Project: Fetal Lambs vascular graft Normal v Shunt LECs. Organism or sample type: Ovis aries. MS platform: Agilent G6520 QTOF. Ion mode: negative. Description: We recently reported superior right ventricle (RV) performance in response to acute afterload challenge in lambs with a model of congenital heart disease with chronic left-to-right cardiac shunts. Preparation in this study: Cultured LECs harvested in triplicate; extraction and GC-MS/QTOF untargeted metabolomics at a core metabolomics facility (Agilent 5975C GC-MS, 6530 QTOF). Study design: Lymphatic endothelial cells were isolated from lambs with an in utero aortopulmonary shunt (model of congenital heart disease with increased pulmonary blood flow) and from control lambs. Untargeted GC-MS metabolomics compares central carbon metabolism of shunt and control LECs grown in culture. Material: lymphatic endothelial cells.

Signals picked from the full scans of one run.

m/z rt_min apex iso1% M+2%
300.992 16.59 1.1e3 - -
412.829 16.60 1.1e3 - -
143.011 16.60 1.0e3 - -
353.027 16.60 9.7e2 - -
291.199 16.62 9.5e2 - -
202.980 16.62 8.5e2 - -
440.853 16.65 8.1e2 - -
201.024 16.67 1.1e3 - -
438.850 16.67 1.0e3 - -
305.215 16.67 8.8e2 - -
136.871 16.69 1.2e3 - -
410.850 16.69 1.1e3 - -
252.903 16.69 1.1e3 - -
254.900 16.70 1.5e3 - -
194.878 16.70 1.3e3 - -
449.289 16.70 9.1e2 - -
434.873 16.70 8.5e2 - -
390.251 16.74 8.7e2 - -
282.252 16.75 1.4e3 - -
424.840 16.75 1.2e3 - -
174.958 16.77 8.6e2 - -
141.015 16.79 1.1e3 - -
194.937 16.80 1.4e3 - -
176.043 16.80 1.2e3 - -
292.888 16.80 9.3e2 - -
122.968 16.82 1.5e3 - -
282.251 16.82 1.3e3 - -
436.857 16.82 1.2e3 - -
414.824 16.84 9.9e2 - -
172.830 16.84 9.4e2 - -
168.836 16.84 8.3e2 - -
209.003 16.85 9.0e2 - -
474.842 16.87 9.5e2 - -
407.278 16.90 9.0e2 - -
227.202 16.92 1.1e3 - -
581.366 16.92 9.3e2 - -
223.021 16.92 8.7e2 - -
997.011 16.92 8.1e2 - -
691.974 16.94 1.1e3 - -
174.957 16.95 1.3e3 - -
167.023 16.95 8.4e2 - -
336.896 16.97 1.5e3 - -
352.850 16.97 9.8e2 - -
196.876 16.97 9.3e2 - -
300.994 16.97 8.2e2 - -
276.947 16.99 9.3e2 - -
156.947 16.99 8.7e2 - -
434.872 17.00 9.3e2 - -
198.958 17.00 8.4e2 - -
176.047 17.02 1.1e3 - -
325.187 17.02 9.5e2 - -
284.267 17.02 8.7e2 - -
256.237 17.04 1.3e3 - -
116.963 17.04 1.2e3 - -
209.006 17.04 8.9e2 - -
422.841 17.10 9.5e2 - -
474.843 17.12 1.2e3 - -
396.859 17.14 1.4e3 - -
882.995 17.14 8.2e2 - -
325.183 17.15 1.0e3 - -
780.026 17.17 1.3e3 - -
396.217 17.19 1.0e3 36 -
438.854 17.20 1.1e3 - -
243.968 17.20 8.7e2 - -
412.831 17.22 1.1e3 - -
311.169 17.22 1.0e3 - -
216.924 17.24 8.6e2 - -
138.019 17.25 8.4e2 - -
155.947 17.25 8.3e2 - -
265.039 17.29 1.1e3 - -
196.878 17.29 9.0e2 - -
198.956 17.29 8.6e2 - -
807.990 17.34 1.3e3 - -
233.043 17.34 9.5e2 - -
280.237 17.34 8.2e2 - -
336.898 17.35 1.5e3 - -
272.881 17.37 1.5e3 - -
201.025 17.40 1.5e3 - -
300.991 17.40 1.0e3 - -
174.955 17.42 1.2e3 - -
447.276 17.42 9.8e2 - -
325.187 17.42 9.1e2 - -
176.927 17.42 8.1e2 - -
422.847 17.44 8.8e2 - -
282.252 17.45 1.3e3 - -
194.935 17.47 1.6e3 - -
310.900 17.47 1.0e3 - -
265.148 17.50 1.0e3 - -
416.812 17.50 9.0e2 - -
581.366 17.52 9.5e2 - -
434.294 17.54 9.9e2 - -
1031.012 17.54 9.6e2 - -
436.864 17.55 1.2e3 - -
134.874 17.55 9.4e2 - -
220.929 17.57 8.1e2 - -
223.024 17.59 9.0e2 - -
209.003 17.59 8.6e2 - -
170.832 17.60 1.1e3 - -
325.181 17.60 9.8e2 - -
265.036 17.62 9.7e2 - -
177.035 17.62 8.2e2 - -
174.955 17.64 1.1e3 - -
129.092 17.64 8.5e2 - -
222.025 17.65 8.2e2 - -
256.896 17.67 1.2e3 - -
196.879 17.67 1.1e3 - -
216.924 17.67 8.9e2 - -
354.853 17.67 8.6e2 - -
445.183 17.69 8.4e2 - -
300.993 17.70 9.4e2 - -
1031.024 17.70 8.1e2 - -
253.022 17.72 9.8e2 - -
424.838 17.74 1.1e3 - -
440.853 17.74 9.0e2 - -
286.911 17.74 8.2e2 - -
352.853 17.75 1.3e3 - -
209.007 17.75 9.0e2 - -
256.235 17.77 1.2e3 - -
198.956 17.80 9.4e2 - -
194.933 17.82 1.5e3 - -
407.278 17.82 1.3e3 - -
199.169 17.84 1.5e3 - -
436.858 17.85 1.1e3 - -
300.989 17.85 8.1e2 - -
291.201 17.85 8.1e2 - -
192.881 17.87 1.3e3 - -
276.947 17.87 1.0e3 - -
171.138 17.89 1.4e3 - -
476.845 17.90 9.3e2 - -
280.236 17.90 9.0e2 - -
581.370 17.90 8.3e2 43 -
115.076 17.92 1.1e3 - -
390.253 17.92 1.0e3 - -
424.838 17.95 1.2e3 - -
807.988 17.95 1.1e3 - -
434.300 17.95 8.3e2 - -
422.841 17.97 1.2e3 - -
265.148 17.97 1.1e3 - -
174.960 17.97 1.0e3 - -
243.968 17.97 8.4e2 - -
252.903 18.00 1.3e3 - -
256.896 18.00 1.1e3 - -
138.869 18.00 9.5e2 - -
233.043 18.04 9.2e2 - -
300.993 18.04 8.7e2 - -
1031.012 18.04 8.2e2 - -
447.272 18.04 8.1e2 - -
434.294 18.07 8.9e2 - -
310.901 18.09 1.1e3 - -
397.864 18.10 9.4e2 - -
174.954 18.12 1.2e3 - -
252.903 18.12 1.2e3 - -
265.037 18.12 8.9e2 - -
476.839 18.12 8.2e2 - -
865.997 18.15 1.2e3 - -
436.864 18.15 9.8e2 - -
416.267 18.15 8.0e2 - -
412.832 18.17 1.3e3 - -
156.947 18.19 1.1e3 - -
209.005 18.19 8.3e2 - -
216.927 18.19 8.1e2 - -
310.903 18.20 9.0e2 - -
252.903 18.30 1.2e3 - -
71.033 18.30 8.1e2 - -
194.881 18.32 1.3e3 - -
161.011 18.32 1.0e3 - -
416.103 18.32 8.1e2 - -
191.017 18.34 1.5e3 - -
219.018 18.34 1.5e3 - -
122.967 18.34 1.4e3 - -
90.018 18.34 1.3e3 - -
438.856 18.34 1.2e3 - -
254.900 18.35 1.5e3 - -
89.043 18.35 1.3e3 - -
408.861 18.35 1.2e3 - -
199.171 18.35 1.2e3 - -
199.169 18.37 1.1e3 - -
209.007 18.39 8.6e2 - -
174.958 18.42 1.0e3 - -
807.993 18.44 1.4e3 - -
408.858 18.44 1.2e3 - -
436.857 18.44 1.2e3 - -
256.895 18.45 1.2e3 - -
176.046 18.47 1.0e3 - -
473.263 18.47 8.1e2 - -
201.028 18.50 1.4e3 - -
196.880 18.50 9.7e2 - -
406.867 18.50 8.6e2 - -
434.868 18.50 8.2e2 - -
390.251 18.52 9.1e2 - -
422.845 18.52 8.8e2 - -
155.946 18.54 9.7e2 - -
424.837 18.57 9.3e2 - -
251.016 18.57 8.2e2 - -
196.978 18.59 8.9e2 - -
291.199 18.59 8.6e2 - -
449.293 18.59 8.3e2 - -
284.268 18.64 9.6e2 - -
1031.982 18.65 1.2e3 - -
216.925 18.65 1.0e3 - -
194.936 18.67 1.4e3 - -
412.836 18.67 1.3e3 - -
407.278 18.67 1.1e3 - -
438.859 18.67 1.0e3 - -
443.252 18.67 8.2e2 - -
257.921 18.69 9.6e2 - -
406.863 18.70 8.8e2 - -
397.859 18.70 8.4e2 - -
407.283 18.74 8.5e2 - -
196.880 18.75 1.2e3 - -
311.169 18.75 1.1e3 - -
194.982 18.75 8.5e2 - -
250.023 18.75 8.3e2 - -
301.004 18.79 1.4e3 - -
252.903 18.79 1.0e3 - -
438.852 18.80 1.2e3 - -
325.184 18.80 9.4e2 - -
222.027 18.80 9.1e2 - -
440.859 18.84 1.1e3 - -
807.996 18.87 1.1e3 - -
407.278 18.87 1.1e3 - -
410.850 18.89 1.2e3 - -
265.145 18.89 9.8e2 - -
436.857 18.90 1.1e3 - -
456.833 18.90 8.0e2 - -
352.854 18.92 1.3e3 - -
252.905 18.92 1.0e3 - -
227.202 18.92 9.5e2 - -
265.039 18.92 9.0e2 - -
168.836 18.92 8.1e2 - -
370.874 18.95 9.2e2 - -
222.023 18.99 8.4e2 - -
278.943 19.00 1.0e3 - -
265.149 19.00 1.0e3 - -
209.006 19.00 8.3e2 - -
250.018 19.00 8.3e2 - -
156.945 19.02 1.2e3 - -
398.857 19.02 1.0e3 - -
305.221 19.02 9.1e2 - -
434.296 19.02 9.1e2 - -
282.252 19.04 1.2e3 - -
447.269 19.04 8.1e2 - -
136.871 19.05 1.0e3 - -
414.843 19.05 9.4e2 - -
192.883 19.07 1.3e3 - -
234.922 19.07 8.5e2 - -
406.865 19.07 8.4e2 - -
390.252 19.07 8.4e2 - -
167.978 19.09 1.5e3 - -
581.366 19.09 1.0e3 - -
397.859 19.09 9.3e2 - -
278.945 19.09 8.6e2 - -
323.931 19.10 1.4e3 - -
256.236 19.10 1.2e3 - -
422.845 19.10 8.4e2 - -
223.023 19.12 9.5e2 - -
218.925 19.12 8.2e2 - -
449.287 19.15 1.0e3 - -
172.830 19.15 8.4e2 - -
337.894 19.15 8.3e2 - -
199.168 19.19 9.9e2 - -
436.861 19.20 1.3e3 - -
301.004 19.22 1.4e3 - -
424.840 19.22 9.4e2 - -
227.202 19.22 8.5e2 - -
173.957 19.25 1.4e3 - -
158.922 19.25 9.6e2 - -
416.268 19.25 9.0e2 - -
434.872 19.25 8.9e2 - -
198.957 19.25 8.2e2 - -
256.234 19.27 9.8e2 - -
473.845 19.27 9.2e2 - -
278.941 19.30 1.0e3 - -
243.966 19.30 8.4e2 - -
222.027 19.32 1.0e3 - -
1031.014 19.32 1.0e3 - -
218.926 19.32 9.0e2 - -
438.854 19.34 1.4e3 - -
209.004 19.34 1.2e3 - -
256.900 19.34 1.0e3 - -
284.268 19.34 8.2e2 - -
440.858 19.37 1.2e3 - -
337.894 19.37 9.4e2 - -
407.281 19.39 9.4e2 - -
173.959 19.40 1.2e3 - -
396.217 19.42 9.7e2 - -
168.836 19.44 8.0e2 - -
414.848 19.45 1.3e3 - -
199.170 19.50 9.3e2 - -
436.856 19.52 1.3e3 40 -
222.028 19.52 1.0e3 - -
424.837 19.55 8.4e2 - -
223.025 19.57 1.2e3 - -
997.011 19.57 8.0e2 - -
192.887 19.59 1.5e3 - -
170.832 19.59 1.1e3 - -
422.845 19.59 1.0e3 - -
201.113 19.59 9.0e2 - -
198.954 19.59 8.9e2 - -
691.974 19.62 1.1e3 - -
233.038 19.62 9.9e2 - -
293.891 19.62 8.8e2 - -
171.137 19.65 1.4e3 - -
444.890 19.65 8.2e2 - -
176.928 19.67 1.1e3 - -
174.956 19.69 1.5e3 - -
223.021 19.69 1.2e3 - -
286.914 19.69 8.2e2 - -
436.863 19.72 1.2e3 - -
276.946 19.74 1.4e3 - -
252.905 19.74 1.0e3 - -
243.967 19.74 9.5e2 - -
448.883 19.74 8.2e2 - -
192.883 19.75 1.5e3 - -
407.277 19.77 1.1e3 - -
265.148 19.77 9.6e2 - -
186.971 19.79 8.6e2 - -
358.876 19.79 8.5e2 - -
1176.234 19.80 9.1e2 - -
256.238 19.82 1.1e3 - -
222.026 19.82 1.0e3 - -
302.988 19.82 9.3e2 - -
473.846 19.84 9.9e2 - -
473.264 19.84 8.9e2 - -
396.220 19.84 8.7e2 - -
156.948 19.85 1.2e3 - -
265.038 19.85 1.0e3 - -
325.186 19.87 1.0e3 - -
280.236 19.87 8.8e2 - -
406.865 19.87 8.8e2 - -
476.839 19.89 1.5e3 - -
475.841 19.92 1.5e3 - -
438.855 19.92 1.4e3 - -
1031.980 19.95 1.2e3 - -
196.882 19.95 1.1e3 - -
422.843 19.97 9.2e2 - -
161.005 20.00 8.1e2 - -
408.861 20.02 1.4e3 - -
192.885 20.02 1.3e3 - -
354.851 20.02 9.4e2 - -
997.014 20.02 8.8e2 - -
209.003 20.04 9.9e2 - -
227.199 20.04 9.4e2 - -
311.168 20.04 9.2e2 - -
866.004 20.05 1.2e3 44 -
129.091 20.05 8.3e2 - -
278.943 20.07 1.2e3 - -
434.869 20.07 9.2e2 - -
218.927 20.07 9.1e2 - -
390.250 20.07 8.4e2 - -
233.045 20.07 8.4e2 - -
325.183 20.07 8.4e2 - -
170.834 20.09 8.2e2 - -
424.835 20.12 1.2e3 - -
286.915 20.12 9.5e2 - -
443.253 20.12 8.8e2 - -
398.860 20.14 1.5e3 - -
337.898 20.14 1.2e3 - -
440.859 20.14 1.2e3 - -
265.147 20.14 1.1e3 - -
422.846 20.17 9.0e2 - -
198.957 20.17 9.0e2 - -
449.287 20.17 8.6e2 - -
305.215 20.17 8.1e2 - -
191.004 20.19 8.6e2 - -
470.885 20.20 8.4e2 - -
158.918 20.20 8.3e2 - -
338.895 20.22 1.0e3 - -
264.036 20.22 1.0e3 - -
265.147 20.22 8.8e2 - -
807.989 20.24 1.3e3 - -
233.926 20.24 9.2e2 - -
280.937 20.24 8.8e2 - -
208.068 20.24 8.0e2 - -
432.891 20.25 8.2e2 - -
250.021 20.25 8.1e2 - -
274.880 20.27 8.6e2 - -
282.251 20.29 1.4e3 - -
256.897 20.29 1.2e3 - -
253.024 20.29 8.6e2 - -
243.966 20.29 8.4e2 - -
251.016 20.29 8.1e2 - -
536.807 20.30 8.9e2 - -
398.864 20.34 1.3e3 - -
222.028 20.34 8.9e2 - -
434.878 20.35 1.0e3 - -
325.186 20.35 8.5e2 - -
257.924 20.37 1.0e3 - -
294.890 20.37 8.9e2 - -
420.859 20.40 8.9e2 - -
335.901 20.42 1.4e3 - -
278.944 20.42 1.2e3 - -
256.234 20.44 1.2e3 - -
233.924 20.44 1.0e3 - -
227.201 20.44 8.9e2 - -
138.940 20.44 8.6e2 - -
581.368 20.45 8.9e2 - -
280.941 20.45 8.4e2 - -
310.898 20.47 1.4e3 - -
186.974 20.47 1.1e3 - -
